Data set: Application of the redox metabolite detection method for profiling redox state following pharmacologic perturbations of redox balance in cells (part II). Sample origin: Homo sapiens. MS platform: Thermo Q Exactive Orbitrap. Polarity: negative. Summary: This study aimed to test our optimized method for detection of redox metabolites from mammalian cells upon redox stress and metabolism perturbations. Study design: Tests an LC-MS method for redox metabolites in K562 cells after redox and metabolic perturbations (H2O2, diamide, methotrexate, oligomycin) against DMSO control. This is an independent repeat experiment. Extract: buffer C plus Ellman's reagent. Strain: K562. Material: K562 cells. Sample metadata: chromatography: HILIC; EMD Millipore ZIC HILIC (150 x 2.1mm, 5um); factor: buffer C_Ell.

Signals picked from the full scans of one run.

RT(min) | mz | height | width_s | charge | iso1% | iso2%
4.51 | 173.007 | 1.9e6 | 23 | - | - | -
4.54 | 257.982 | 3.7e9 | 49 | 1 | 14 | 9
4.54 | 273.976 | 7.2e7 | 49 | - | - | -
4.54 | 122.991 | 6.4e7 | 13 | - | - | -
4.54 | 196.979 | 4.3e7 | 51 | - | - | -
4.54 | 308.981 | 2.7e7 | 50 | - | - | -
4.54 | 200.018 | 2.7e7 | 53 | - | - | -
4.54 | 232.974 | 2.6e7 | 48 | - | - | -
4.54 | 199.010 | 2.1e7 | 49 | - | - | -
4.54 | 138.020 | 1.6e7 | 51 | - | - | -
4.54 | 245.982 | 7.3e6 | 20 | - | - | -
4.54 | 171.988 | 7.1e6 | 49 | - | - | -
4.54 | 199.983 | 6.1e6 | 53 | - | - | -
4.54 | 174.984 | 5.6e6 | 19 | - | - | -
4.54 | 94.996 | 4.6e6 | 34 | - | - | -
4.54 | 261.996 | 3.7e6 | 40 | - | - | -
4.54 | 153.989 | 3.5e6 | 17 | - | - | -
4.54 | 233.986 | 1.9e6 | 17 | - | - | -
4.56 | 260.988 | 2.8e7 | 49 | - | - | -
4.56 | 261.525 | 1.4e6 | 49 | - | - | -
4.58 | 227.005 | 2.3e7 | 47 | 1 | 11 | -
4.58 | 230.981 | 9.4e6 | 45 | - | - | -
4.58 | 170.995 | 8.5e6 | 53 | - | - | -
4.58 | 124.987 | 4.5e6 | 21 | - | - | -
4.58 | 258.028 | 3.2e6 | 36 | - | - | -
4.58 | 257.871 | 3.1e6 | 17 | - | - | -
4.58 | 262.988 | 2.9e6 | 13 | - | - | -
4.58 | 202.987 | 2.3e6 | 15 | - | - | -
4.58 | 286.972 | 1.8e6 | 19 | - | - | -
4.60 | 398.957 | 4.7e6 | 47 | - | - | -
4.60 | 261.533 | 2.0e6 | 49 | - | - | -
4.62 | 303.975 | 5.5e7 | 50 | - | - | -
4.62 | 260.981 | 4.2e7 | 49 | - | - | -
4.62 | 261.980 | 2.8e7 | 45 | - | - | -
4.62 | 257.993 | 2.3e7 | 45 | - | - | -
4.62 | 260.993 | 2.3e7 | 41 | - | - | -
4.62 | 107.991 | 1.6e7 | 64 | - | - | -
4.62 | 394.987 | 1.5e7 | 12 | - | - | -
4.62 | 351.979 | 1.2e7 | 35 | - | - | -
4.62 | 87.885 | 1.2e7 | 40 | - | - | -
4.62 | 172.023 | 1.2e7 | 51 | - | - | -
4.62 | 203.995 | 9.7e6 | 47 | - | - | -
4.62 | 277.976 | 7.0e6 | 47 | - | - | -
4.62 | 98.743 | 4.8e6 | 53 | - | - | -
4.62 | 87.996 | 3.8e6 | 11 | - | - | -
4.62 | 308.990 | 3.7e6 | 36 | - | - | -
4.62 | 173.026 | 3.1e6 | 8 | - | - | -
4.62 | 305.979 | 2.2e6 | 11 | - | - | -
4.63 | 229.987 | 3.6e8 | 49 | 1 | 12 | 10
4.63 | 259.984 | 3.1e8 | 49 | - | - | -
4.63 | 257.968 | 2.7e7 | 46 | - | - | -
4.63 | 394.939 | 1.7e7 | 47 | - | - | -
4.63 | 395.000 | 6.6e6 | 44 | - | - | -
4.63 | 395.173 | 2.5e6 | 8 | - | - | -
4.65 | 138.986 | 4.7e8 | 49 | - | - | -
4.65 | 790.942 | 3.7e8 | 40 | 1 | 36 | 22
4.65 | 169.992 | 1.3e8 | 51 | - | - | -
4.65 | 197.987 | 1.2e8 | 51 | 1 | 9 | -
4.65 | 275.980 | 7.7e7 | 49 | - | - | -
4.65 | 122.991 | 6.5e7 | 11 | - | - | -
4.65 | 87.883 | 8.9e6 | 40 | - | - | -
4.65 | 155.000 | 8.4e6 | 53 | - | - | -
4.65 | 217.987 | 7.5e6 | 45 | - | - | -
4.65 | 162.002 | 6.0e6 | 42 | - | - | -
4.65 | 201.021 | 4.8e6 | 32 | - | - | -
4.65 | 228.979 | 4.3e6 | 36 | - | - | -
4.65 | 87.009 | 3.5e6 | 28 | - | - | -
4.65 | 200.013 | 2.7e6 | 11 | - | - | -
4.65 | 394.752 | 2.3e6 | 8 | - | - | -
4.65 | 396.934 | 1.8e6 | 8 | - | - | -
4.65 | 258.548 | 1.3e6 | 8 | - | - | -
4.67 | 394.966 | 2.8e9 | 52 | 1 | 16 | 8
4.69 | 306.986 | 2.9e8 | 50 | 1 | 13 | -
4.69 | 242.982 | 2.1e7 | 48 | 1 | 19 | -
4.69 | 213.992 | 1.8e7 | 51 | - | - | -
4.69 | 218.104 | 1.5e7 | 25 | 1 | 12 | -
4.69 | 276.988 | 1.3e7 | 24 | - | - | -
4.69 | 155.993 | 6.7e6 | 45 | - | - | -
4.69 | 305.971 | 5.7e6 | 41 | - | - | -
4.69 | 309.985 | 4.3e6 | 36 | - | - | -
4.69 | 201.002 | 4.2e6 | 49 | - | - | -
4.69 | 197.977 | 3.4e6 | 13 | - | - | -
4.69 | 257.933 | 3.2e6 | 8 | - | - | -
4.69 | 154.963 | 2.7e6 | 8 | - | - | -
4.69 | 277.996 | 2.5e6 | 17 | - | - | -
4.69 | 259.963 | 1.5e6 | 8 | - | - | -
4.72 | 394.931 | 4.4e6 | 15 | - | - | -
4.72 | 164.989 | 3.2e6 | 32 | - | - | -
4.72 | 261.990 | 1.6e6 | 12 | - | - | -
4.72 | 273.984 | 1.5e6 | 9 | - | - | -
4.72 | 229.130 | 1.4e6 | 7 | - | - | -
4.72 | 352.982 | 1.4e6 | 4 | - | - | -
4.76 | 307.112 | 1.8e7 | 11 | 1 | 18 | -
4.76 | 394.924 | 2.5e6 | 9 | - | - | -
4.76 | 257.872 | 2.0e6 | 3 | - | - | -
4.76 | 342.097 | 1.6e6 | 4 | - | - | -
4.76 | 154.994 | 1.5e6 | 8 | - | - | -
4.76 | 243.081 | 1.3e6 | 5 | - | - | -
4.76 | 494.891 | 1.2e6 | 27 | - | - | -
4.78 | 229.135 | 1.5e6 | 9 | - | - | -
4.78 | 506.949 | 1.4e6 | 5 | - | - | -
4.79 | 164.072 | 3.1e7 | 13 | 1 | 10 | -
4.79 | 228.127 | 8.6e6 | 12 | - | - | -
4.79 | 382.966 | 1.4e6 | 8 | - | - | -
4.79 | 426.937 | 1.1e6 | 24 | - | - | -
4.83 | 110.958 | 2.9e6 | 8 | - | - | -
4.83 | 130.051 | 1.9e6 | 11 | - | - | -
4.86 | 812.924 | 2.9e6 | 34 | 1 | 37 | -
4.86 | 561.992 | 2.9e6 | 11 | 1 | 20 | 12
4.86 | 166.018 | 2.5e6 | 13 | - | - | -
4.86 | 174.099 | 1.5e6 | 13 | - | - | -
4.86 | 128.035 | 1.1e6 | 8 | - | - | -
4.90 | 181.992 | 1.4e6 | 21 | - | - | -
4.93 | 181.051 | 3.2e6 | 13 | - | - | -
4.97 | 416.948 | 1.4e6 | 48 | - | - | -
5.00 | 167.035 | 2.0e6 | 13 | - | - | -
5.04 | 273.998 | 1.6e6 | 23 | - | - | -
5.04 | 170.020 | 1.4e6 | 26 | - | - | -
5.08 | 198.015 | 1.6e7 | 26 | 1 | 13 | -
5.08 | 269.039 | 4.0e6 | 22 | 1 | 16 | -
5.08 | 126.986 | 1.7e6 | 30 | - | - | -
5.11 | 228.013 | 6.6e7 | 25 | 1 | 13 | 4
5.11 | 272.003 | 3.0e7 | 26 | 1 | 15 | -
5.11 | 758.971 | 1.7e7 | 32 | 1 | 34 | 20
5.15 | 217.021 | 2.1e6 | 32 | - | - | -
5.18 | 362.994 | 8.7e7 | 32 | 1 | 16 | 4
5.18 | 275.013 | 7.6e7 | 32 | 1 | 12 | 4
5.18 | 245.015 | 7.2e6 | 32 | 1 | 13 | -
5.18 | 319.004 | 1.9e6 | 29 | 1 | 18 | -
5.18 | 94.981 | 1.7e6 | 75 | - | - | -
5.25 | 131.091 | 5.7e6 | 9 | - | - | -
5.32 | 160.062 | 1.5e6 | 26 | - | - | -
5.36 | 130.087 | 1.1e8 | 15 | 1 | 7 | -
5.36 | 726.997 | 9.5e6 | 23 | 1 | 33 | 11
5.36 | 137.105 | 1.6e6 | 15 | - | - | -
5.40 | 129.019 | 2.4e6 | 28 | - | - | -
5.43 | 89.024 | 4.8e8 | 13 | - | - | -
5.47 | 89.021 | 2.1e6 | 9 | - | - | -
5.47 | 166.055 | 1.3e6 | 84 | - | - | -
5.54 | 89.021 | 3.2e6 | 9 | - | - | -
5.57 | 187.042 | 1.4e7 | 32 | - | - | -
5.57 | 186.046 | 3.5e6 | 28 | - | - | -
5.57 | 129.019 | 2.9e6 | 9 | - | - | -
5.61 | 89.024 | 5.0e8 | 9 | 1 | 0 | 1
5.61 | 90.028 | 1.7e7 | 21 | - | - | -
5.65 | 87.009 | 1.2e6 | 32 | - | - | -
5.75 | 89.028 | 3.2e6 | 19 | - | - | -
5.79 | 89.025 | 4.5e8 | 13 | - | - | -
5.79 | 130.087 | 7.2e7 | 17 | 1 | 7 | -
5.82 | 128.035 | 3.5e6 | 11 | - | - | -
5.82 | 89.028 | 1.5e6 | 26 | - | - | -
5.86 | 89.025 | 2.3e8 | 15 | - | - | -
5.97 | 129.020 | 7.3e6 | 17 | - | - | -
5.97 | 142.999 | 1.4e6 | 9 | - | - | -
6.11 | 89.025 | 4.0e7 | 11 | - | - | -
6.11 | 129.019 | 9.8e6 | 26 | - | - | -
6.11 | 203.083 | 7.6e6 | 19 | 1 | 12 | -
6.11 | 148.044 | 5.5e6 | 17 | 1 | 5 | 5
6.11 | 111.009 | 1.7e6 | 30 | - | - | -
6.11 | 347.026 | 1.4e6 | 17 | 1 | 16 | 3
6.11 | 99.009 | 1.3e6 | 28 | 1 | 4 | -
6.11 | 233.031 | 1.2e6 | 28 | - | - | -
6.11 | 85.030 | 1.1e6 | 17 | - | - | -
6.15 | 129.039 | 1.7e6 | 11 | - | - | -
6.26 | 254.016 | 8.1e6 | 16 | - | - | -
6.33 | 236.005 | 1.7e6 | 17 | 1 | 8 | -
6.37 | 217.083 | 1.1e6 | 11 | - | - | -
6.40 | 128.035 | 6.1e8 | 11 | 1 | 6 | 1
6.40 | 320.063 | 1.4e7 | 6 | 1 | 15 | 3
6.40 | 302.052 | 9.5e6 | 6 | 1 | 11 | 2
6.40 | 173.009 | 6.3e6 | 32 | 1 | 9 | -
6.40 | 142.999 | 5.2e6 | 28 | 1 | 5 | -
6.40 | 257.078 | 4.7e6 | 5 | 1 | 12 | -
6.40 | 279.060 | 4.3e6 | 7 | 1 | 10 | -
6.40 | 129.032 | 2.1e6 | 11 | - | - | -
6.40 | 373.018 | 1.8e6 | 6 | 1 | 15 | 8
6.40 | 386.974 | 1.7e6 | 9 | 1 | 10 | 9
6.40 | 189.004 | 1.4e6 | 11 | - | - | -
6.42 | 651.092 | 3.0e6 | 7 | 1 | 30 | 17
6.44 | 364.992 | 1.6e8 | 8 | 1 | 15 | 8
6.44 | 274.000 | 2.2e7 | 7 | 1 | 12 | 10
6.44 | 230.011 | 6.5e6 | 7 | 1 | 13 | 8
6.44 | 153.997 | 6.1e6 | 13 | 1 | 5 | 4
6.44 | 123.999 | 3.7e6 | 11 | - | - | -
6.44 | 752.977 | 3.4e6 | 9 | 1 | 29 | 17
6.44 | 128.030 | 3.3e6 | 9 | - | - | -
6.44 | 321.002 | 3.1e6 | 9 | 1 | 15 | 11
6.44 | 241.021 | 2.6e6 | 7 | 1 | 16 | 4
6.44 | 165.997 | 2.3e6 | 9 | - | - | -
6.44 | 150.002 | 2.0e6 | 9 | - | - | -
6.44 | 730.993 | 1.9e6 | 9 | 1 | 38 | -
6.44 | 128.042 | 1.8e6 | 9 | - | - | -
6.44 | 197.031 | 1.8e6 | 11 | 1 | 17 | -
6.44 | 167.005 | 1.6e6 | 11 | 1 | 11 | -
6.44 | 150.017 | 1.6e6 | 11 | - | - | -
6.44 | 120.999 | 1.2e6 | 9 | - | - | -
6.44 | 155.010 | 1.2e6 | 6 | - | - | -
6.51 | 89.024 | 6.0e6 | 15 | - | - | -
6.53 | 254.016 | 6.8e6 | 10 | 1 | 8 | 2
6.53 | 236.005 | 1.7e6 | 10 | 1 | 8 | -
